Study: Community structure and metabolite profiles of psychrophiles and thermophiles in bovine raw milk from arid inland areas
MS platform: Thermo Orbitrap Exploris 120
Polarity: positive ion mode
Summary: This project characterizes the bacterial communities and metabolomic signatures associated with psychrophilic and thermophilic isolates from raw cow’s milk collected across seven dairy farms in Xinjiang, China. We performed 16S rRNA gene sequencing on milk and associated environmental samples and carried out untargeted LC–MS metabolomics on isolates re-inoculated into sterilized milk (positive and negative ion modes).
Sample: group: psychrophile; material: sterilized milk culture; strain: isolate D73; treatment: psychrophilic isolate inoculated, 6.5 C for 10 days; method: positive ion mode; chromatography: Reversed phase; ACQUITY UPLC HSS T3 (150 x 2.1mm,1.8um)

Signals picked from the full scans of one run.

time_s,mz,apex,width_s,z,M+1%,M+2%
1,107.0198,5.3e4,2,-,-,-
1,252.4012,1.2e5,2,-,-,-
1,101.0115,9.6e4,1,-,-,-
2,122.9642,4.5e5,2,-,-,-
2,112.5200,1.3e5,3,-,-,-
2,303.9345,5.6e4,2,-,-,-
2,302.9213,5.0e4,2,-,-,-
2,139.4794,4.7e4,4,-,-,-
3,141.9514,4.9e4,1,-,-,-
3,227.4554,4.4e4,7,-,-,-
4,201.9769,4.7e4,7,-,-,-
4,112.5199,1.4e5,2,-,-,-
4,102.0131,6.6e4,2,-,-,-
5,114.9672,1.6e5,4,-,-,-
6,236.4606,6.2e4,3,-,-,-
6,137.9644,9.4e4,9,-,-,-
6,102.0132,6.1e4,24,-,-,-
7,278.4107,6.3e4,13,-,-,-
7,168.4724,4.8e4,11,-,-,-
7,190.9788,4.5e4,7,-,-,-
7,154.4749,7.2e4,4,-,-,-
7,184.0019,6.9e4,12,-,-,-
7,179.4935,5.4e4,4,-,-,-
8,113.0169,4.2e5,6,-,-,-
8,163.9653,1.9e5,21,-,-,-
8,131.5337,9.1e4,8,-,-,-
8,174.9572,7.8e4,13,-,-,-
8,254.8927,4.8e4,9,-,-,-
8,317.9005,1.1e5,12,-,-,-
8,158.9725,9.6e4,5,-,-,-
8,211.4456,4.4e4,7,-,-,-
8,389.8152,4.3e4,15,-,-,-
9,140.9758,4.9e4,10,-,-,-
9,160.9839,4.9e4,6,-,-,-
9,299.8900,1.2e5,8,-,-,-
9,263.8908,6.1e4,21,-,-,-
9,283.3710,1.1e5,11,-,-,-
9,285.9112,7.5e4,12,-,-,-
9,302.8970,5.8e4,18,-,-,-
9,167.9867,4.8e4,8,-,-,-
10,101.0119,2.0e5,6,-,-,-
10,158.9524,9.7e4,3,-,-,-
10,142.9668,9.0e4,34,-,-,-
10,275.8995,5.0e4,13,-,-,-
10,104.1071,4.4e4,9,-,-,-
10,306.8925,4.3e5,21,-,-,-
10,119.5280,2.5e5,15,-,-,-
10,150.4576,5.2e4,3,-,-,-
10,303.8947,4.6e4,12,-,-,-
10,113.5185,4.3e4,13,-,-,-
10,158.9861,2.6e5,19,-,-,-
10,197.9928,1.2e5,22,-,-,-
10,124.9646,4.8e4,17,-,-,-
10,136.4627,4.4e4,10,-,-,-
10,249.9137,1.8e5,13,-,-,-
10,135.9703,1.2e5,20,-,-,-
10,148.9587,9.7e4,8,-,-,-
10,135.9924,6.7e4,24,-,-,-
11,284.9114,3.6e5,18,-,-,-
11,133.9749,2.2e5,12,-,-,-
11,102.5087,1.6e5,16,-,-,-
11,280.8928,1.4e5,18,-,-,-
11,274.9020,8.4e4,23,-,-,-
11,295.9192,5.4e4,9,-,-,-
11,270.9103,5.0e4,10,-,-,-
11,408.7883,4.7e4,26,-,-,-
11,426.7989,4.7e4,10,-,-,-
11,176.9532,4.4e4,13,-,-,-
11,101.0119,2.4e5,8,-,-,-
11,292.3763,2.1e5,11,-,-,-
11,286.9068,1.4e5,17,-,-,-
11,259.4023,1.3e5,11,2,30,-
11,131.9670,7.2e4,5,-,-,-
11,376.8229,5.7e4,3,-,-,-
11,252.8865,5.3e4,5,-,-,-
11,112.0233,4.4e4,9,-,-,-
11,278.8975,3.2e5,23,-,-,-
11,266.8839,1.9e5,13,-,-,-
11,187.9604,1.5e5,31,-,-,-
11,208.4202,4.8e4,16,-,-,-
11,188.9608,4.7e4,26,-,-,-
12,159.9651,4.5e5,31,-,-,-
12,112.5201,2.1e5,8,-,-,-
12,190.0039,1.9e5,20,-,-,-
12,308.8880,1.8e5,18,-,-,-
12,255.3760,1.5e5,11,-,-,-
12,147.9707,1.3e5,9,-,-,-
12,148.9711,7.1e4,11,-,-,-
12,246.3708,6.5e4,9,-,-,-
12,112.9561,4.8e4,15,-,-,-
12,287.9079,4.8e4,7,-,-,-
12,239.8894,8.1e4,30,-,-,-
12,169.9776,3.5e5,22,-,-,-
12,119.9573,1.1e5,20,-,-,-
12,148.0187,1.1e5,38,-,-,-
12,187.9851,5.2e4,7,-,-,-
12,401.8393,4.6e4,7,-,-,-
12,217.4254,4.3e4,11,-,-,-
12,116.9721,1.3e5,21,-,-,-
12,291.3787,6.3e4,11,-,-,-
12,250.3970,6.0e4,3,-,-,-
13,321.8950,8.5e4,20,-,-,-
13,267.3849,5.3e4,3,-,-,-
13,250.9139,4.4e4,13,-,-,-
13,146.0814,4.4e4,12,-,-,-
13,217.9988,2.7e5,21,-,-,-
13,111.9846,1.3e5,24,-,-,-
13,257.8999,7.1e4,27,-,-,-
13,245.8802,4.7e4,8,-,-,-
13,157.9765,4.7e4,7,-,-,-
13,227.9833,2.0e5,24,-,-,-
13,112.5200,1.7e5,4,-,-,-
13,301.8889,1.3e5,23,-,-,-
13,158.9529,9.9e4,6,-,-,-
13,260.8862,5.4e4,16,-,-,-
13,339.3457,4.7e4,17,-,-,-
13,177.9721,4.3e4,11,-,-,-
14,128.9713,1.9e5,30,-,-,-
14,117.9348,2.7e5,30,-,-,-
14,280.9159,9.6e4,21,-,-,-
14,217.0036,9.1e4,23,-,-,-
14,170.4696,8.0e4,14,-,-,-
14,100.5140,5.4e4,6,-,-,-
14,254.9159,7.5e4,14,-,-,-
14,256.9165,6.2e4,14,-,-,-
14,570.7138,5.5e4,13,-,-,-
14,169.9980,1.4e5,26,-,-,-
14,370.8358,1.3e5,22,-,-,-
15,236.9392,1.6e5,30,-,-,-
15,265.8868,5.5e4,6,-,-,-
15,160.9658,1.2e5,30,-,-,-
15,126.9556,4.6e4,7,-,-,-
16,275.8894,4.5e5,25,-,-,-
16,146.9616,1.7e5,27,-,-,-
16,101.5088,4.6e5,14,-,-,-
16,158.9703,1.2e5,12,-,-,-
16,271.9186,6.4e4,13,-,-,-
16,174.9769,1.9e5,28,-,-,-
16,149.9776,6.5e4,23,-,-,-
17,270.8870,1.0e5,20,-,-,-
17,138.9911,5.5e4,24,-,-,-
17,115.9750,5.0e4,24,-,-,-
17,159.9620,2.6e5,31,-,-,-
17,133.9749,1.7e5,13,-,-,-
17,253.9081,1.3e5,18,-,-,-
17,254.3784,5.3e4,13,-,-,-
18,256.8921,9.6e4,18,-,-,-
18,189.0086,5.2e4,19,-,-,-
18,283.8764,4.6e4,18,-,-,-
18,243.8844,1.1e5,20,-,-,-
18,158.9533,1.0e5,8,-,-,-
18,242.8844,8.9e4,26,-,-,-
18,283.9113,1.3e5,23,-,-,-
18,120.5257,9.0e4,13,-,-,-
19,112.5199,1.5e5,3,-,-,-
19,175.9769,6.3e4,14,-,-,-
19,108.5177,9.4e4,1,-,-,-
19,131.9677,7.4e4,17,-,-,-
19,254.9497,7.4e4,21,-,-,-
19,293.8556,6.0e4,26,-,-,-
20,273.8938,8.6e4,23,-,-,-
20,353.8336,5.8e4,21,-,-,-
20,112.5200,1.3e5,1,-,-,-
20,267.9024,7.2e4,4,-,-,-
20,107.9506,8.3e4,28,-,-,-
21,101.0119,1.5e5,4,-,-,-
21,281.8761,6.6e4,31,-,-,-
21,160.9600,6.5e4,25,-,-,-
21,235.8710,4.8e4,16,-,-,-
21,282.8893,4.5e4,2,-,-,-
22,259.8873,8.7e4,22,-,-,-
22,512.8230,7.4e4,22,-,-,-
22,238.9281,5.8e4,22,-,-,-
22,286.8821,1.0e5,23,-,-,-
22,263.8658,6.4e4,12,-,-,-
22,184.9613,2.6e5,32,-,-,-
22,145.9299,1.0e5,30,-,-,-
23,163.9406,3.1e5,29,-,-,-
23,112.9764,1.3e5,25,-,-,-
23,194.9828,1.0e5,23,-,-,-
23,158.9531,9.7e4,5,-,-,-
23,177.9721,4.8e4,5,-,-,-
23,494.8126,1.2e5,21,-,-,-
24,135.9455,1.8e5,30,-,-,-
24,112.5200,9.2e4,5,-,-,-
24,158.9548,1.0e5,2,-,-,-
24,181.9512,7.8e4,28,-,-,-
24,131.9700,6.1e4,13,-,-,-
24,187.9562,5.3e4,1,-,-,-
25,280.8682,6.3e4,13,-,-,-
25,158.9702,1.0e5,10,-,-,-
27,117.9597,3.6e5,2,-,-,-
27,158.9529,9.2e4,3,-,-,-
27,142.9591,5.6e4,7,-,-,-
27,101.0118,1.1e5,5,-,-,-
27,131.9700,4.9e4,2,-,-,-
27,141.9794,4.5e4,24,-,-,-
28,112.5199,6.7e4,1,-,-,-
29,114.9673,8.7e4,12,-,-,-
29,158.9700,9.9e4,9,-,-,-
